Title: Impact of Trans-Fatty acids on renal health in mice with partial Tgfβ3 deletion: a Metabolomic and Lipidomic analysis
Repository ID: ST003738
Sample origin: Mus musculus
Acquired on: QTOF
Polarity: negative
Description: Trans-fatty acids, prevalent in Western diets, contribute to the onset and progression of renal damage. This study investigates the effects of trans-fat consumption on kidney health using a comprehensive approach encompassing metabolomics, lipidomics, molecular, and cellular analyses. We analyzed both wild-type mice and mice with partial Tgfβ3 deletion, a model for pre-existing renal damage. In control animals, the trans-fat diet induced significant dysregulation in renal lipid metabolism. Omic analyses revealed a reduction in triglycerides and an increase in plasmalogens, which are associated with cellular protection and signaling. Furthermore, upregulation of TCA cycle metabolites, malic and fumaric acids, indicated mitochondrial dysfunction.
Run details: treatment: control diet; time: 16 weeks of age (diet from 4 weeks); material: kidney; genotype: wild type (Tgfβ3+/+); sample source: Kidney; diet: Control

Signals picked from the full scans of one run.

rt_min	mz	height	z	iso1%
13.88	883.430	6.9e3	-	-
13.90	874.483	5.6e3	1	55
13.92	870.547	1.2e4	1	58
13.92	867.541	4.1e3	1	59
13.97	149.007	8.2e3	-	-
13.98	826.563	4.8e5	1	47
13.98	782.497	3.0e4	1	43
13.98	895.550	9.9e3	-	-
14.05	962.534	4.1e3	-	-
14.07	894.547	2.0e4	-	-
14.08	721.502	1.6e4	-	-
14.10	843.539	1.4e4	1	53
14.12	770.514	7.2e4	1	53
14.12	838.499	4.6e3	1	57
14.13	822.565	7.4e3	1	52
14.15	858.561	4.4e3	-	-
14.22	125.873	4.3e3	-	-
14.27	788.525	2.3e5	1	44
14.27	746.513	2.1e4	-	-
14.27	856.510	1.2e4	1	52
14.27	934.451	4.2e3	1	53
14.28	722.507	8.0e3	1	36
14.30	775.597	2.1e4	1	47
14.30	860.580	1.2e4	1	48
14.30	690.507	7.2e3	1	39
14.33	876.575	2.9e4	1	58
14.35	924.493	4.9e3	-	-
14.38	740.524	6.8e4	1	40
14.42	165.041	5.1e3	-	-
14.43	764.526	4.8e5	1	43
14.43	808.512	7.2e3	1	50
14.43	909.446	6.5e3	-	-
14.45	832.511	2.4e4	1	49
14.45	910.451	8.8e3	1	41
14.47	900.497	5.7e3	1	53
14.50	778.563	5.4e5	1	42
14.50	718.538	8.1e3	-	-
14.52	847.551	1.1e4	1	31
14.53	852.576	1.0e5	1	44
14.53	768.537	4.9e3	1	37
14.53	955.512	4.2e3	1	65
14.58	828.576	8.1e4	1	46
14.58	869.555	4.0e3	-	-
14.60	846.548	2.3e4	-	-
14.60	914.534	5.0e3	1	55
14.60	776.530	4.4e3	1	50
14.63	896.561	4.6e3	1	56
14.68	747.519	2.0e5	1	30
14.68	909.550	5.5e4	1	51
14.68	791.541	6.6e3	1	45
14.70	746.515	2.4e5	-	-
14.70	814.501	1.3e4	1	72
14.72	892.441	5.3e3	1	45
14.72	864.573	4.4e3	1	56
14.72	891.435	4.1e3	-	-
14.75	861.550	2.3e4	1	49
14.75	752.523	1.7e4	1	49
14.82	885.553	4.0e5	1	48
14.83	953.536	1.1e4	1	54
14.83	840.579	5.5e3	1	49
14.85	698.513	1.2e4	1	46
14.87	868.441	6.7e3	1	42
14.88	722.515	2.6e5	1	41
14.88	867.435	4.4e3	-	-
14.88	858.490	4.3e3	1	46
14.90	810.564	1.5e4	1	50
14.92	790.509	1.4e4	-	-
14.92	776.558	5.9e3	-	-
14.97	838.588	5.7e4	1	19
14.97	716.523	2.3e4	1	42
14.97	982.515	4.7e3	-	-
15.02	836.584	5.0e5	1	48
15.03	904.568	2.3e4	1	52
15.05	725.528	5.2e3	-	-
15.07	804.578	2.4e5	1	42
15.07	872.562	1.2e4	1	47
15.07	972.555	4.9e3	-	-
15.07	1013.529	4.3e3	1	62
15.17	788.580	1.1e4	-	-
15.22	772.530	2.2e5	1	53
15.22	840.516	1.3e4	1	57
15.23	789.586	5.2e3	-	-
15.23	908.505	4.6e3	-	-
15.25	610.542	4.0e3	1	42
15.27	918.458	4.9e3	1	55
15.30	976.131	4.8e3	1	81
15.32	812.579	3.2e4	1	45
15.32	860.580	1.2e4	1	57
15.33	856.514	4.0e3	1	64
15.37	748.529	8.0e4	1	45
15.37	816.516	5.6e3	1	52
15.40	787.532	1.0e4	1	32
15.45	790.541	2.2e5	1	47
15.45	786.529	2.1e4	-	-
15.45	832.510	1.4e4	1	52
15.45	858.525	1.4e4	1	54
15.45	936.466	5.9e3	1	51
15.45	935.461	4.8e3	-	-
15.45	926.511	4.4e3	1	49
15.45	900.506	4.2e3	-	-
15.47	810.531	2.7e5	1	44
15.47	862.596	3.8e4	1	47
15.47	887.565	3.7e4	1	47
15.47	955.454	4.7e3	1	62
15.48	910.457	4.5e3	-	-
15.50	760.518	7.0e3	1	55
15.52	878.592	6.8e4	1	50
15.52	946.577	4.3e3	1	65
15.53	742.540	7.9e4	1	42
15.58	897.489	4.8e3	1	48
15.60	834.528	7.6e4	1	46
15.62	766.542	1.2e6	1	47
15.62	912.467	2.5e4	1	43
15.62	911.462	1.8e4	-	-
15.63	902.513	1.3e4	1	48
15.63	896.496	4.7e3	-	-
15.65	225.026	5.0e3	-	-
15.70	980.455	5.5e3	1	53
15.73	239.060	1.0e4	-	-
15.73	736.528	5.0e3	-	-
15.75	223.028	3.5e4	1	22
15.82	91.022	6.4e3	-	-
15.83	830.593	1.1e5	1	44
15.85	764.581	1.7e4	1	45
15.87	854.593	1.9e5	1	47
15.87	860.588	7.3e3	1	51
15.87	898.578	6.5e3	1	63
15.92	922.578	1.1e4	-	-
15.95	700.529	3.4e4	1	44
15.97	923.581	6.0e3	-	-
16.00	977.132	4.8e3	-	-
16.03	180.974	7.1e3	-	-
16.05	162.983	9.0e3	-	-
16.05	136.984	6.7e3	-	-
16.05	978.130	4.2e3	-	-
16.07	794.566	4.6e3	-	-
16.08	206.973	1.2e4	-	-
16.08	886.607	1.0e4	-	-
16.08	862.659	5.9e3	1	50
16.10	816.656	6.7e3	1	51
16.10	853.643	4.3e3	-	-
16.12	887.592	6.3e3	-	-
16.12	976.131	5.4e3	-	-
16.12	134.988	4.2e3	-	-
16.20	753.474	9.6e3	1	49
16.20	1005.052	6.2e3	2	113
16.22	772.398	9.1e3	1	43
16.22	727.474	6.0e3	1	41
16.23	762.370	5.0e3	-	-
16.25	804.629	1.2e4	-	-
16.25	99.926	9.5e3	-	-
16.25	782.426	6.8e3	1	48
16.30	803.628	2.5e4	-	-
16.42	774.546	2.3e5	1	44
16.42	792.556	2.7e4	1	51
16.42	842.531	1.6e4	1	52
16.42	920.472	5.5e3	1	53
16.42	910.518	4.8e3	1	54
16.42	919.467	4.4e3	-	-
16.43	790.596	2.7e4	1	46
16.43	806.591	2.6e4	1	45
16.45	878.602	6.8e4	1	48
16.47	780.556	1.1e4	1	46
16.58	818.532	1.8e4	1	50
16.58	726.544	1.3e4	1	49
16.58	896.473	5.6e3	1	42
16.58	886.522	5.0e3	-	-
16.60	750.546	2.4e5	1	43
16.60	857.609	9.3e3	-	-
16.63	744.554	1.9e4	1	48
16.63	895.467	4.8e3	-	-
16.75	788.384	7.2e3	1	48
16.77	753.490	6.6e3	1	44
16.77	800.413	5.8e3	-	-
16.78	779.489	1.2e4	1	45
16.78	753.557	5.3e3	1	28
16.82	798.414	1.3e4	1	50
16.83	788.545	3.2e4	-	-
16.83	808.442	9.1e3	1	48
16.83	1032.719	4.6e3	1	67
16.87	794.570	1.7e4	1	52
16.92	789.548	1.4e4	-	-
16.95	863.606	5.8e3	-	-
16.95	638.573	5.7e3	1	43
16.98	864.612	1.7e4	1	52
17.03	832.608	5.6e4	1	48
17.03	829.645	3.7e4	1	54
17.07	900.594	4.9e3	1	54
17.15	849.670	5.2e3	1	54
17.17	888.623	6.8e3	1	53
17.18	904.618	4.5e3	1	55
17.23	1016.725	1.6e4	1	60
17.25	755.489	7.6e3	1	49
17.25	828.657	4.5e3	-	-
17.27	774.414	9.4e3	1	48
17.27	764.385	6.7e3	1	46
17.27	784.443	5.0e3	1	48
17.27	729.491	4.3e3	1	46
17.30	855.660	4.4e4	1	55
17.33	777.563	5.3e3	-	-
17.35	892.619	2.7e4	1	50
17.35	857.665	7.2e3	-	-
17.37	923.646	4.2e3	-	-
17.55	763.505	7.3e3	1	55
17.55	373.954	6.7e3	-	-
17.55	875.685	5.6e3	-	-
17.57	664.589	2.9e4	1	47
17.58	858.623	5.5e3	1	50
17.60	728.560	7.9e3	1	48
17.63	888.624	3.2e4	1	54
17.67	882.620	4.4e3	-	-
17.68	848.430	5.6e3	1	53
17.73	790.401	6.6e3	1	56
17.77	800.429	1.1e4	1	48
17.77	779.575	5.4e3	-	-
17.78	781.504	9.4e3	1	49
17.78	755.505	4.6e3	1	43
17.80	810.455	8.1e3	1	51
17.82	690.605	4.3e4	1	44
17.82	789.526	1.1e4	1	52
17.83	707.594	4.2e3	1	51
17.85	824.429	1.5e4	1	52
17.85	834.458	1.3e4	1	53
17.85	805.505	1.2e4	1	50
17.85	779.502	1.0e4	1	47
17.85	814.401	7.9e3	1	49
17.85	820.479	6.2e3	-	-
17.88	843.660	7.9e3	1	62
17.88	854.671	6.5e3	-	-
17.98	899.646	8.8e3	1	57
18.02	831.661	1.1e5	1	47
18.05	1050.150	4.3e3	-	-
18.07	1018.740	5.5e3	1	57
18.20	906.635	3.4e4	1	53
18.32	678.604	8.2e3	1	47
18.37	826.444	5.6e3	1	49
18.45	666.605	3.2e4	1	42
18.45	765.521	8.1e3	1	59
18.47	755.492	4.2e3	1	45
18.62	264.966	5.2e3	-	-
18.63	890.639	1.4e4	1	53
18.63	925.662	1.0e4	-	-
18.65	857.677	1.2e5	1	48
18.68	856.687	1.1e4	-	-
18.70	791.536	1.3e4	1	49
18.70	781.508	6.3e3	1	58
18.70	385.981	4.4e3	-	-
18.72	692.620	5.0e4	1	46
18.72	926.665	5.6e3	-	-
18.72	709.610	4.2e3	1	47
18.82	338.984	7.2e3	-	-
18.88	309.963	1.0e4	-	-
18.88	877.700	4.0e3	1	58
18.92	845.675	2.0e4	1	55
18.97	281.008	4.2e3	1	19
19.03	692.621	1.1e5	1	45
19.03	791.537	2.3e4	1	52
19.03	781.508	1.1e4	1	51
19.03	709.610	6.6e3	1	49
19.03	682.591	5.5e3	1	44
19.10	712.645	5.1e3	-	-
19.17	680.620	1.0e4	1	48
19.20	281.007	4.3e3	-	-
19.33	383.982	3.0e4	-	-
19.37	355.029	4.0e3	-	-
19.42	384.983	8.3e3	-	-
19.48	532.020	5.5e3	-	-
19.58	606.039	4.1e3	-	-
19.65	859.692	1.0e5	1	47
19.75	927.677	9.2e3	1	58
19.83	694.636	8.1e4	1	44
19.83	793.552	1.8e4	1	51
19.83	783.523	8.4e3	1	49
19.83	711.626	4.9e3	1	49
20.03	458.002	8.4e3	-	-
20.33	373.954	9.4e3	-	-
20.33	180.973	4.6e3	-	-
20.43	254.937	4.2e3	-	-
20.60	220.976	4.8e3	-	-
20.67	294.994	4.9e3	-	-
21.08	375.951	4.4e3	-	-
21.92	235.943	7.2e3	-	-
22.15	217.861	8.0e3	-	-
22.20	192.992	7.1e3	-	-
22.45	194.989	4.4e3	-	-
22.55	129.880	4.5e3	-	-
22.60	242.986	5.6e3	-	-
22.62	130.993	2.8e4	1	4
22.62	173.871	6.2e3	-	-
22.65	381.983	5.2e3	-	-
22.67	180.989	2.6e4	-	-
22.73	431.977	4.2e3	-	-
22.77	330.980	5.4e4	1	7
22.77	530.967	3.5e4	1	13
22.77	594.963	1.3e4	-	-
22.77	392.976	5.6e3	-	-
22.77	342.980	5.5e3	-	-
22.78	280.983	4.8e4	1	7
22.78	480.970	3.9e4	1	11
22.78	630.960	2.0e4	1	15
22.78	292.983	6.7e3	-	-
22.78	494.969	6.0e3	-	-
22.80	380.977	5.1e4	-	-
22.80	580.964	2.8e4	1	13
22.80	442.973	4.2e3	-	-
22.82	230.986	4.8e4	-	-
22.82	430.973	4.4e4	-	-
22.82	694.956	1.9e4	-	-
22.82	644.959	1.8e4	-	-
22.85	544.966	8.5e3	1	15
22.88	156.996	9.0e3	-	-
22.90	228.990	4.5e3	-	-
23.10	744.952	1.7e4	-	-
23.10	680.957	1.3e4	-	-
24.00	180.974	4.5e3	-	-
24.23	794.949	1.4e4	1	18
24.26	730.953	8.9e3	-	-
24.56	180.974	4.7e3	-	-
24.60	100.933	2.2e4	-	-
24.95	249.978	6.7e3	-	-
25.25	844.945	1.1e4	-	-
25.58	145.931	2.4e4	-	-
25.58	180.974	6.5e3	-	-
25.60	119.036	5.4e3	-	-
25.61	780.950	6.0e3	-	-
26.01	101.941	2.8e4	-	-
26.03	160.990	6.2e3	-	-
26.80	125.873	2.2e4	-	-
26.81	93.909	5.5e3	-	-
26.88	136.910	5.8e3	-	-
26.91	127.870	1.5e4	-	-
26.93	91.912	1.4e4	-	-
27.16	92.920	6.4e3	-	-
27.26	135.902	5.4e3	-	-
27.96	126.881	7.0e3	-	-
29.00	204.981	5.5e3	-	-
29.50	174.878	4.5e3	-	-
29.56	307.856	1.1e4	-	-
29.81	128.877	5.2e3	-	-
30.18	176.950	4.9e3	-	-
30.25	218.869	5.3e3	-	-
30.55	375.951	4.1e3	-	-
30.56	338.984	5.9e3	-	-
30.73	294.994	4.1e3	-	-
30.76	373.953	8.5e3	-	-
31.00	458.001	5.5e3	-	-
31.11	383.982	2.1e4	-	-
31.18	384.983	5.7e3	-	-
31.21	352.855	1.1e4	-	-
31.46	117.000	5.3e3	-	-
31.46	262.859	4.8e3	-	-
31.50	136.984	7.2e3	-	-
31.75	180.974	9.2e3	-	-
31.76	338.873	8.8e3	-	-
31.83	420.842	5.5e3	-	-
32.08	235.928	1.4e4	-	-
32.16	248.961	5.3e3	-	-
32.26	396.891	4.5e3	-	-
32.30	394.892	7.0e3	-	-
32.33	967.002	1.7e4	-	-
32.33	258.916	4.9e3	-	-
32.46	966.001	9.1e4	-	-
32.48	328.903	4.2e3	-	-
32.50	102.934	2.4e4	-	-
32.50	340.857	6.0e3	1	16
32.51	192.929	6.5e3	-	-
32.60	336.859	8.5e3	1	26
32.60	338.863	6.5e3	-	-
32.61	146.938	6.0e4	-	-
32.61	326.903	6.0e3	-	-
32.61	472.833	4.3e3	1	29
32.63	190.929	4.7e4	1	6
32.66	207.968	4.7e3	-	-
32.68	213.056	1.8e4	1	15
32.68	93.035	7.2e3	-	-
32.68	392.976	5.0e3	-	-
32.70	121.029	1.7e4	-	-
32.70	197.061	6.9e3	-	-
32.70	92.027	6.4e3	-	-
32.70	317.082	4.6e3	1	23
32.71	320.886	1.9e4	-	-
32.71	289.087	1.4e4	1	21
32.73	174.956	7.4e4	1	4
32.73	130.966	3.9e4	-	-
32.73	304.913	2.4e4	-	-
32.73	288.936	6.5e3	1	30
32.73	409.108	5.6e3	1	31
32.75	242.943	5.2e3	-	-
32.76	347.093	8.2e3	1	24
32.78	307.856	7.2e3	1	15
32.78	136.984	6.5e3	-	-
32.78	217.861	5.3e3	-	-
32.81	125.873	1.7e4	-	-
32.81	127.870	1.3e4	-	-
32.81	383.982	7.7e3	1	28
32.81	352.854	6.9e3	1	16
32.81	126.881	6.7e3	-	-
32.81	96.961	6.2e3	-	-
32.81	420.841	4.1e3	-	-
32.81	128.878	4.1e3	-	-
